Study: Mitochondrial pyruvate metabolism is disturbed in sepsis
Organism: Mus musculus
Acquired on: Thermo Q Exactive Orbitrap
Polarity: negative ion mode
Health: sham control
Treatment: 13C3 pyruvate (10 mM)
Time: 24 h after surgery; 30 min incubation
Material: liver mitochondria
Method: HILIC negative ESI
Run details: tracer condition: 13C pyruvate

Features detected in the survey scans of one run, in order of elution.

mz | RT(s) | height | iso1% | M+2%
537.390 | 1973 | 3.9e6 | 33 | -
279.243 | 1973 | 1.1e6 | 18 | -
431.340 | 1974 | 1.3e6 | - | -
357.277 | 1974 | 9.4e5 | 25 | -
540.364 | 1974 | 5.0e5 | - | -
513.346 | 1974 | 1.6e6 | 34 | 31
335.268 | 1974 | 9.6e5 | - | -
75.009 | 1975 | 1.7e6 | - | -
553.385 | 1975 | 1.3e6 | - | -
295.262 | 1975 | 1.6e6 | - | -
378.336 | 1975 | 9.1e5 | 27 | -
395.363 | 1976 | 4.9e6 | 27 | -
438.357 | 1976 | 3.2e6 | - | -
212.070 | 1976 | 6.1e5 | - | -
469.364 | 1978 | 7.0e5 | - | -
560.435 | 1979 | 3.7e6 | - | -
439.361 | 1979 | 8.4e5 | - | -
807.498 | 1980 | 1.3e6 | - | -
457.363 | 1981 | 6.8e5 | - | -
568.506 | 1982 | 4.8e5 | - | -
602.445 | 1982 | 5.4e6 | 38 | -
478.293 | 1982 | 1.3e6 | - | -
561.438 | 1982 | 1.2e6 | - | -
669.449 | 1982 | 9.7e5 | - | -
806.495 | 1983 | 2.9e6 | - | -
346.284 | 1984 | 9.1e5 | - | -
572.435 | 1984 | 5.7e5 | - | -
424.389 | 1984 | 8.1e5 | - | -
839.483 | 1986 | 2.1e6 | 55 | 16
469.436 | 1987 | 1.1e6 | 30 | -
393.293 | 1987 | 4.6e5 | - | -
670.452 | 1988 | 4.6e5 | - | -
346.284 | 1992 | 9.8e5 | - | -
815.484 | 1994 | 3.5e6 | 51 | 14
492.405 | 1994 | 7.2e5 | - | -
134.894 | 1994 | 6.8e5 | - | -
333.278 | 1994 | 4.7e5 | - | -
526.458 | 1995 | 8.7e5 | 37 | -
883.530 | 1996 | 9.5e6 | - | -
783.498 | 1996 | 1.4e6 | 27 | -
